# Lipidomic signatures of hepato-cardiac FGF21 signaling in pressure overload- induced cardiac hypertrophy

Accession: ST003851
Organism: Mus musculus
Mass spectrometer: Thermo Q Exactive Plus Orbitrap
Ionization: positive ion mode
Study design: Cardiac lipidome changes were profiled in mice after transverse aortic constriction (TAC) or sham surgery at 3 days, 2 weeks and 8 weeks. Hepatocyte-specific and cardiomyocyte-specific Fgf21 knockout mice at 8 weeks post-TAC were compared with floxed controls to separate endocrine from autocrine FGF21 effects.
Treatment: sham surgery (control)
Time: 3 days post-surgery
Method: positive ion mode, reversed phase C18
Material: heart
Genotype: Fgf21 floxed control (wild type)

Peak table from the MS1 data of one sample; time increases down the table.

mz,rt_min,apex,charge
723.5107,11.22,1.2e5,-
748.5280,11.22,8.1e4,-
542.6332,11.22,7.3e4,-
888.6467,11.23,8.8e5,1
879.6936,11.23,9.9e4,1
785.5772,11.23,9.7e4,-
741.6284,11.23,9.0e4,-
184.0732,11.25,1.3e6,1
920.6844,11.25,5.4e5,1
804.6263,11.25,2.9e5,1
804.5517,11.25,2.0e5,1
897.6877,11.25,1.9e5,-
865.6783,11.25,1.4e5,1
766.6114,11.25,1.4e5,-
818.6933,11.25,1.3e5,-
793.6295,11.25,1.2e5,-
782.1215,11.25,9.3e4,-
863.6168,11.26,9.5e5,1
712.2348,11.26,2.3e5,1
808.5825,11.26,1.6e5,-
486.4068,11.26,1.1e5,-
800.5563,11.27,7.3e5,1
808.6386,11.27,9.4e4,-
906.6680,11.27,7.2e4,-
884.6133,11.29,4.1e5,1
817.6911,11.29,2.5e5,-
576.5713,11.29,2.3e5,1
922.6910,11.29,1.2e5,-
900.5869,11.29,8.0e4,-
850.6109,11.30,7.7e4,-
797.5930,11.31,4.2e5,1
918.6862,11.31,9.5e4,1
805.5940,11.31,7.7e4,-
790.5740,11.34,5.4e5,-
732.5914,11.34,7.1e4,-
773.6242,11.35,1.2e6,-
761.6299,11.35,6.2e5,-
804.5903,11.39,1.2e5,-
808.5857,11.40,3.4e5,1
791.5773,11.40,2.8e5,-
774.6272,11.42,3.0e5,1
794.6040,11.42,1.5e5,1
724.6092,11.42,1.3e5,1
822.5385,11.42,8.1e4,1
297.2420,11.42,7.3e4,-
866.5973,11.45,7.3e4,-
704.5598,11.46,1.8e5,1
195.1226,11.48,1.5e5,-
869.5598,11.48,1.4e5,-
806.6365,11.48,1.1e5,-
820.6536,11.49,8.2e5,1
634.5408,11.49,3.1e5,1
639.4961,11.49,8.3e4,-
852.5699,11.51,9.0e4,1
820.5853,11.54,6.2e5,1
798.6365,11.55,8.2e4,-
865.6514,11.60,4.7e5,1
768.5777,11.60,1.7e5,1
786.5849,11.60,1.5e5,1
838.6540,11.61,8.3e4,-
876.6476,11.63,1.0e5,1
798.0905,11.63,8.4e4,-
1490.1517,11.63,7.6e4,1
677.7161,11.63,7.2e4,-
195.1225,11.65,1.6e5,-
172.1887,11.65,1.2e5,-
542.1735,11.65,8.0e4,-
1457.1113,11.65,7.8e4,-
772.5235,11.66,1.1e5,1
688.5887,11.66,8.7e4,1
829.6797,11.66,7.9e4,-
665.5118,11.68,1.1e5,1
677.4653,11.68,7.9e4,-
754.5755,11.69,1.1e6,1
750.5417,11.69,7.4e5,1
660.5563,11.69,7.2e5,1
833.6504,11.69,6.2e5,1
162.1276,11.69,9.6e4,-
1456.1080,11.69,7.6e4,-
195.1225,11.71,1.5e5,-
758.6059,11.71,1.2e5,-
815.6608,11.71,1.0e5,-
921.7257,11.72,1.4e5,-
850.6313,11.74,7.9e5,1
572.7345,11.74,1.6e5,-
858.5979,11.74,1.6e5,2
758.5702,11.75,9.3e5,1
742.6113,11.75,2.5e5,1
780.5557,11.75,7.6e4,-
847.6724,11.77,1.1e6,1
786.6418,11.77,8.3e5,1
811.0978,11.77,1.5e5,-
823.6077,11.77,1.1e5,-
572.3999,11.78,1.8e5,-
858.0953,11.78,1.6e5,1
826.6309,11.80,3.9e5,1
178.1589,11.80,1.7e5,-
723.5112,11.80,8.0e4,-
809.1154,11.80,7.5e4,2
807.6330,11.81,1.0e6,1
832.6530,11.81,3.0e5,-
922.7301,11.81,9.0e4,-
800.1078,11.81,7.5e4,-
849.6782,11.81,7.0e4,-
780.5923,11.82,1.7e6,1
826.5716,11.82,4.3e5,1
573.0686,11.82,1.1e5,-
790.5742,11.84,1.3e6,1
734.6060,11.84,1.2e5,1
1205.4060,11.84,7.4e4,-
550.6282,11.87,4.1e5,1
802.5707,11.87,1.6e5,1
812.5554,11.87,1.3e5,1
868.5570,11.88,9.7e4,-
813.6042,11.89,8.8e4,-
568.5572,11.92,1.3e5,-
686.5720,11.94,5.7e5,1
878.5856,11.94,1.7e5,1
667.6711,11.94,1.7e5,1
566.5507,11.96,1.8e6,1
548.5401,11.96,1.1e6,1
588.5324,11.96,3.2e5,1
818.5658,11.96,2.0e5,1
610.5883,11.96,1.9e5,1
653.6557,11.96,1.8e5,1
195.1225,11.96,1.5e5,-
624.6039,11.97,2.1e5,1
770.5708,11.97,1.9e5,1
846.6006,11.97,1.4e5,1
691.5274,11.97,1.1e5,1
564.6351,11.97,9.8e4,-
1127.7613,11.97,8.4e4,-
564.1336,11.97,7.9e4,-
625.6238,11.97,7.7e4,-
896.5797,11.99,1.2e5,-
714.6035,11.99,9.4e4,1
751.8432,12.01,1.4e5,3
842.5671,12.03,4.2e5,1
895.5758,12.03,2.5e5,-
564.3842,12.03,1.1e5,-
864.5495,12.04,9.2e4,1
610.5414,12.13,1.2e6,1
313.2734,12.13,1.7e5,-
838.6322,12.14,1.5e6,1
615.4966,12.14,1.0e6,1
631.4703,12.14,2.5e5,1
638.5724,12.14,1.4e5,1
860.6142,12.14,1.2e5,1
575.5038,12.14,8.3e4,-
652.5880,12.14,7.6e4,-
195.1227,12.15,1.5e5,-
302.1958,12.23,8.4e4,-
743.5399,12.24,1.1e5,-
720.5550,12.25,1.7e6,1
730.5755,12.26,8.8e5,1
764.5199,12.26,9.0e4,1
864.6479,12.28,6.2e5,1
742.5365,12.28,2.6e5,-
804.5908,12.28,2.2e5,1
872.6853,12.28,1.1e5,1
866.6543,12.32,1.0e5,-
195.1226,12.35,1.4e5,-
778.5756,12.37,1.0e6,1
800.5571,12.38,1.7e5,1
664.5877,12.44,2.9e5,1
178.1225,12.44,2.1e5,-
339.2889,12.44,1.1e5,-
641.5121,12.46,1.6e6,1
657.4858,12.46,3.8e5,1
678.6033,12.46,1.8e5,1
195.1226,12.46,1.4e5,-
720.6504,12.46,1.3e5,1
337.2731,12.46,1.1e5,-
619.5300,12.46,9.4e4,-
601.5193,12.46,9.3e4,1
738.6243,12.46,7.1e4,-
756.6354,12.47,2.5e5,1
650.6198,12.48,7.4e5,1
679.6716,12.48,4.6e5,1
693.6872,12.48,3.9e5,1
778.6165,12.48,2.5e5,1
651.6402,12.48,1.5e5,1
665.6555,12.48,7.2e4,-
773.6538,12.50,1.6e6,1
636.6040,12.50,5.8e5,1
614.5487,12.51,1.2e6,1
755.5787,12.51,2.1e5,1
630.5224,12.51,9.5e4,-
618.5821,12.51,7.0e4,-
754.5753,12.55,4.4e5,-
808.5861,12.56,3.5e5,1
195.1226,12.56,1.5e5,-
783.6362,12.56,7.1e4,1
761.6541,12.58,5.3e5,1
624.2367,12.58,3.8e5,1
768.5522,12.65,9.6e5,1
790.5341,12.65,2.8e5,1
665.5120,12.65,7.4e4,-
660.5570,12.66,1.2e5,1
605.5508,12.66,9.2e4,1
846.6374,12.71,1.1e5,1
195.1227,12.78,1.4e5,-
767.5789,12.80,9.2e4,-
1359.8501,12.80,8.0e4,1
284.2063,12.82,8.1e4,-
176.1393,12.87,7.2e4,-
195.1226,12.91,1.4e5,-
614.5483,12.94,9.7e4,-
796.5856,12.96,1.2e6,1
592.5667,12.96,4.8e5,1
855.6609,12.96,1.4e5,1
1333.8334,12.96,1.0e5,1
833.6053,12.96,9.4e4,-
1311.8517,12.96,7.1e4,1
856.6813,12.97,3.4e5,1
574.5560,12.97,2.6e5,1
793.6128,12.97,2.3e5,1
818.5676,12.97,1.9e5,1
650.6199,12.97,7.9e4,-
869.6767,12.99,2.3e5,1
898.7284,12.99,1.8e5,1
829.6532,12.99,1.3e5,-
912.7439,12.99,1.2e5,1
880.6128,12.99,1.1e5,1
636.5566,12.99,1.1e5,-
822.6544,12.99,8.4e4,-
870.6969,13.01,2.0e5,1
792.5906,13.01,1.7e5,1
822.6010,13.02,2.7e5,1
853.6763,13.02,1.5e5,1
352.2326,13.02,1.1e5,-
644.5978,13.02,8.9e4,-
195.1379,13.02,8.0e4,-
316.2114,13.02,7.8e4,-
831.6947,13.04,1.4e6,1
876.6474,13.04,3.0e5,1
794.5678,13.04,2.1e5,1
813.6845,13.05,4.2e5,-
354.2845,13.05,3.3e5,-
460.2689,13.05,1.6e5,1
772.5867,13.08,1.3e6,1
805.6793,13.08,8.2e5,1
662.5721,13.11,4.0e5,1
610.6245,13.11,3.6e5,1
623.6198,13.11,3.0e5,1
599.5034,13.11,2.7e5,1
872.6785,13.11,2.4e5,-
1204.7771,13.11,1.6e5,1
512.4159,13.11,1.5e5,-
614.4839,13.11,1.4e5,-
756.5913,13.11,1.3e5,-
562.4030,13.11,1.2e5,-
600.4682,13.11,9.5e4,-
863.6342,13.11,9.2e4,-
609.6039,13.11,7.3e4,-
485.3876,13.11,7.2e4,-
644.4947,13.11,7.1e4,-
874.6678,13.14,8.7e5,1
746.6063,13.14,7.3e5,1
798.6016,13.14,4.4e5,1
742.5749,13.14,4.2e5,-
792.5539,13.14,3.5e5,-
482.4049,13.14,2.7e5,1
424.3628,13.14,2.3e5,-
570.4576,13.14,1.8e5,-
468.3892,13.14,1.8e5,-
1187.7505,13.14,1.5e5,1
556.4419,13.14,1.2e5,-
584.4732,13.14,1.2e5,-
768.5907,13.14,1.1e5,-
416.3731,13.14,1.0e5,-
820.5839,13.14,8.4e4,-
380.3366,13.14,7.5e4,-
634.4526,13.14,7.1e4,-
565.5667,13.18,1.5e6,1
772.6222,13.18,1.4e6,-
848.6523,13.18,1.3e6,1
806.5700,13.18,1.3e6,1
666.6873,13.18,1.2e6,1
759.6382,13.18,1.0e6,1
762.6019,13.18,9.9e5,1
786.6014,13.18,8.5e5,1
810.6003,13.18,8.4e5,1
864.6472,13.18,6.5e5,1
825.6836,13.18,5.2e5,-
786.6565,13.18,2.6e5,-
438.3785,13.18,2.5e5,-
811.6684,13.18,2.3e5,-
526.4313,13.18,2.3e5,-
790.5750,13.18,2.2e5,1
846.6692,13.18,2.0e5,-
596.5974,13.18,1.8e5,1
784.5865,13.18,1.7e5,1
783.5733,13.18,1.4e5,-
756.6262,13.18,1.3e5,-
540.4470,13.18,1.2e5,-
794.6059,13.18,1.2e5,-
284.3307,13.18,1.2e5,-
720.5909,13.18,1.0e5,-
813.6203,13.18,1.0e5,-
658.5106,13.18,9.4e4,-
832.5841,13.18,9.1e4,-
422.3836,13.18,8.1e4,-
626.6594,13.18,7.4e4,-
181.1222,13.18,7.1e4,-
826.5715,13.21,1.5e6,1
840.6475,13.21,1.3e6,1
891.6946,13.21,6.0e5,-
758.5701,13.21,4.5e5,1
822.6360,13.21,2.6e5,-
818.6412,13.21,2.3e5,1
831.5729,13.21,1.0e5,-
372.3467,13.21,9.6e4,-
282.2787,13.21,9.5e4,-
408.3679,13.21,9.5e4,-
628.4999,13.21,8.0e4,-
806.6426,13.21,7.8e4,-
400.3781,13.21,7.5e4,-
267.1587,13.21,7.0e4,-
821.6503,13.25,4.5e5,1
568.5664,13.25,2.6e5,-
496.4204,13.25,1.7e5,-
452.3942,13.25,1.6e5,-
459.4750,13.25,9.1e4,-
402.2483,13.25,8.7e4,-
472.4358,13.25,8.6e4,-
504.3528,13.25,8.1e4,-
612.5928,13.27,9.0e5,1
341.3045,13.27,4.8e5,-
824.6143,13.27,2.2e5,-
430.3886,13.27,1.9e5,-
852.6476,13.27,1.5e5,1
434.2747,13.27,1.0e5,-
298.3463,13.27,8.5e4,-
356.2428,13.27,7.5e4,-
458.3111,13.27,7.4e4,-
446.2747,13.27,7.4e4,-
368.4245,13.30,7.9e5,1
734.5699,13.30,5.4e5,1
714.5838,13.30,1.6e5,-
436.3418,13.30,1.1e5,-
878.6636,13.30,9.8e4,-
748.5281,13.30,8.8e4,-
807.6096,13.32,1.5e6,-
486.5029,13.32,4.4e5,1
822.6012,13.32,4.0e5,-
770.6511,13.32,3.7e5,-
225.2089,13.32,2.4e5,-
211.1934,13.32,1.9e5,-
595.5883,13.32,1.1e5,-
239.2246,13.32,1.1e5,-
836.5431,13.32,1.0e5,-
396.4558,13.32,1.0e5,-
227.2060,13.32,9.4e4,-
543.5693,13.32,9.3e4,-
760.5861,13.34,1.3e6,1
424.4871,13.34,8.1e5,-
693.6872,13.34,5.9e5,-
802.6765,13.34,4.5e5,-
391.2835,13.34,4.0e5,1
782.5698,13.34,3.6e5,-
478.3888,13.34,2.7e5,1
753.5661,13.34,2.3e5,-
450.3574,13.34,1.8e5,-
793.5572,13.34,1.7e5,-
492.4044,13.34,1.4e5,-
501.4082,13.34,1.2e5,-
195.1855,13.34,7.1e4,-
828.6473,13.38,1.4e6,1
718.6108,13.38,1.1e6,1
824.6516,13.38,1.0e6,1
850.6684,13.38,7.9e5,1
514.5344,13.38,6.4e5,1
775.6685,13.38,5.8e5,-
778.5904,13.38,5.3e5,1
802.5730,13.38,4.4e5,-
371.3150,13.38,4.2e5,1
876.6838,13.38,3.3e5,-
681.4838,13.38,2.5e5,-
830.5690,13.38,2.0e5,-
798.6379,13.38,2.0e5,-
854.6632,13.38,1.9e5,1
512.5037,13.38,1.1e5,-
458.4200,13.38,1.0e5,-
678.5665,13.38,9.4e4,-
890.6627,13.41,1.7e6,1
871.7367,13.41,7.6e5,-
851.6387,13.41,1.5e5,-
745.6305,13.41,1.2e5,-
573.4404,13.41,9.1e4,-
612.5557,13.44,1.6e6,-
819.6931,13.44,7.2e5,1
313.2730,13.44,2.8e5,-
826.6263,13.44,1.9e5,-
630.6177,13.44,1.6e5,-
696.6500,13.44,1.1e5,-
529.4142,13.44,7.3e4,-
328.1959,13.44,7.2e4,-
874.6999,13.48,1.5e6,1
800.6517,13.48,1.2e6,1
